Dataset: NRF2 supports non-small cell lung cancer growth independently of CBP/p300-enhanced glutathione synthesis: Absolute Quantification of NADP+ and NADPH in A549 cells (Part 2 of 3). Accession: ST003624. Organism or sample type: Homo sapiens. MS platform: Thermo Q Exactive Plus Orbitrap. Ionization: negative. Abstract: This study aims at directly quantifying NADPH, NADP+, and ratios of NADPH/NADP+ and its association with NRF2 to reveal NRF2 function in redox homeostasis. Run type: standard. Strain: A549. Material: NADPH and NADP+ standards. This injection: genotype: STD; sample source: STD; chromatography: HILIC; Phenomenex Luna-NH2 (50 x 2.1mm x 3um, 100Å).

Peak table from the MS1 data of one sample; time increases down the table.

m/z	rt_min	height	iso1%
406.986	1.98	2.8e4	-
720.949	1.98	7.7e4	-
71.040	1.98	3.2e4	-
254.167	1.98	2.7e4	-
306.026	1.98	2.6e4	-
135.971	1.99	8.8e5	-
76.970	1.99	3.6e5	-
217.036	1.99	7.6e4	-
176.989	1.99	6.9e4	-
217.107	1.99	3.3e4	-
161.981	1.99	2.8e4	-
94.981	1.99	9.2e5	-
202.998	1.99	1.0e5	-
192.959	1.99	6.9e4	-
216.966	1.99	5.0e4	-
215.133	1.99	4.4e4	-
203.001	1.99	3.9e4	-
194.956	1.99	3.0e4	-
74.025	1.99	2.7e4	-
155.951	1.99	2.6e4	-
132.982	2.00	1.4e6	-
155.002	2.00	2.4e5	-
379.989	2.00	3.8e4	-
157.054	2.00	5.8e4	-
480.957	2.00	4.8e4	-
559.952	2.00	4.0e4	-
796.936	2.00	3.8e4	-
554.370	2.00	2.9e4	-
157.087	2.00	2.9e4	-
237.993	2.00	2.6e4	-
172.081	2.01	2.8e5	-
310.956	2.01	4.2e4	-
163.040	2.01	2.7e4	-
141.022	2.01	2.3e5	-
217.033	2.01	8.8e4	-
216.970	2.01	7.7e4	-
174.985	2.01	6.3e4	-
141.033	2.01	5.3e4	-
217.040	2.01	4.1e4	-
172.110	2.01	3.9e4	-
141.000	2.01	3.8e4	-
132.982	2.02	1.4e6	-
524.983	2.02	1.1e5	-
119.062	2.02	2.7e4	-
159.015	2.02	2.6e4	-
175.996	2.03	3.8e5	-
90.972	2.03	1.9e5	-
71.039	2.03	3.7e4	-
375.996	2.03	7.1e5	-
532.982	2.03	3.2e5	-
269.013	2.03	5.7e4	-
523.328	2.03	5.5e4	-
157.054	2.03	5.0e4	-
443.983	2.03	4.5e4	-
225.024	2.03	3.3e4	-
239.060	2.03	3.3e4	-
382.982	2.03	3.1e4	-
248.997	2.03	2.8e4	-
176.997	2.04	1.0e5	-
600.951	2.04	4.2e4	-
293.946	2.04	2.9e4	-
415.988	2.04	2.6e4	-
370.869	2.04	2.6e4	-
492.965	2.04	2.6e4	-
132.982	2.04	1.4e6	-
217.014	2.04	7.9e5	-
175.002	2.04	6.1e4	-
696.988	2.04	5.1e4	-
362.982	2.04	4.4e4	-
536.975	2.04	3.1e4	-
216.142	2.04	3.1e4	-
60.020	2.05	6.1e4	-
207.030	2.05	3.0e4	-
109.041	2.05	2.6e4	-
497.992	2.05	2.6e4	-
302.999	2.05	1.5e5	-
299.013	2.05	6.2e4	-
172.950	2.05	3.3e4	-
192.964	2.05	2.7e4	-
241.217	2.06	2.8e4	-
65.015	2.06	1.1e6	-
61.021	2.06	9.3e4	-
330.947	2.06	7.1e4	-
60.020	2.06	5.7e4	-
88.041	2.06	4.6e4	-
517.004	2.06	3.9e4	-
138.934	2.06	2.6e4	-
132.982	2.07	1.5e6	-
360.977	2.07	1.4e6	-
456.996	2.07	1.2e6	-
135.971	2.07	7.3e5	-
203.023	2.07	4.2e5	9
538.999	2.07	3.5e5	-
141.012	2.07	3.4e5	-
442.980	2.07	3.3e5	-
172.081	2.07	2.5e5	-
178.986	2.07	2.0e5	-
202.978	2.07	1.0e5	-
174.985	2.07	6.1e4	-
603.961	2.07	5.1e4	-
158.912	2.07	2.6e4	-
285.026	2.07	4.3e4	-
630.947	2.07	3.4e4	-
173.013	2.07	3.4e4	-
73.030	2.08	4.6e5	-
172.072	2.08	3.9e4	-
237.993	2.08	3.4e4	-
157.124	2.08	1.2e5	-
662.908	2.08	4.1e4	-
242.979	2.08	3.7e4	-
172.103	2.08	3.5e4	-
156.978	2.08	2.8e4	-
364.239	2.08	2.7e4	-
94.981	2.09	9.3e5	-
76.970	2.09	3.3e5	-
414.985	2.09	1.9e5	-
614.985	2.09	1.8e5	-
376.998	2.09	1.4e5	-
568.949	2.09	6.1e4	-
537.344	2.09	4.7e4	-
556.943	2.09	4.0e4	-
367.997	2.09	3.1e4	-
361.980	2.09	1.5e5	-
638.946	2.09	9.6e4	-
600.971	2.09	5.1e4	-
714.933	2.09	4.9e4	-
574.968	2.09	3.9e4	-
385.002	2.09	3.1e4	-
461.291	2.09	2.9e4	-
377.989	2.09	2.9e4	-
497.991	2.09	2.7e4	-
132.982	2.10	1.5e6	3
135.971	2.10	7.8e5	9
378.985	2.10	2.8e5	-
224.993	2.10	2.4e5	-
518.966	2.10	8.6e4	-
95.980	2.10	8.5e4	-
318.966	2.10	4.9e4	-
182.983	2.10	2.6e4	-
287.151	2.10	2.6e4	-
219.007	2.10	1.3e6	-
141.012	2.10	3.5e5	-
217.017	2.10	3.0e5	-
155.002	2.10	2.4e5	-
457.999	2.10	1.7e5	26
364.969	2.10	7.3e4	-
460.989	2.10	6.9e4	-
188.011	2.10	6.2e4	-
375.017	2.10	5.1e4	-
141.032	2.10	4.5e4	-
572.975	2.10	4.0e4	-
172.109	2.10	3.4e4	-
118.030	2.10	3.2e4	-
612.935	2.10	3.1e4	-
157.994	2.10	3.0e4	-
211.098	2.10	3.0e4	-
261.186	2.10	2.9e4	-
94.981	2.11	1.0e6	-
184.010	2.11	7.8e4	-
217.033	2.11	6.6e4	-
227.139	2.11	3.6e4	-
154.941	2.12	7.8e4	-
93.035	2.12	3.1e4	-
94.981	2.12	1.0e6	-
155.947	2.12	9.7e5	-
220.011	2.12	9.6e4	-
157.036	2.12	9.1e4	-
406.986	2.12	3.4e4	-
98.025	2.12	3.0e4	-
290.971	2.12	3.0e4	-
60.020	2.13	5.5e4	-
143.108	2.13	2.7e4	-
299.024	2.13	4.3e4	-
217.012	2.14	5.6e5	-
219.999	2.14	1.7e5	-
189.008	2.14	8.1e4	-
149.011	2.14	3.0e4	-
132.982	2.14	1.5e6	-
65.015	2.14	1.4e6	-
216.989	2.14	2.7e5	-
217.995	2.14	5.5e4	-
215.994	2.14	4.1e4	-
641.955	2.14	3.0e4	-
83.025	2.15	3.1e5	-
172.081	2.15	2.4e5	-
314.981	2.15	9.5e4	-
143.072	2.15	4.6e4	-
622.005	2.15	3.4e4	-
109.041	2.15	3.4e4	-
223.029	2.15	3.1e4	-
215.133	2.15	2.9e4	-
223.014	2.15	2.8e4	-
141.012	2.15	3.4e5	-
283.029	2.15	2.1e5	-
216.983	2.15	1.1e5	-
202.978	2.15	9.1e4	-
377.989	2.15	3.7e4	-
203.001	2.15	3.2e4	-
216.994	2.16	7.8e5	-
301.011	2.16	1.1e5	-
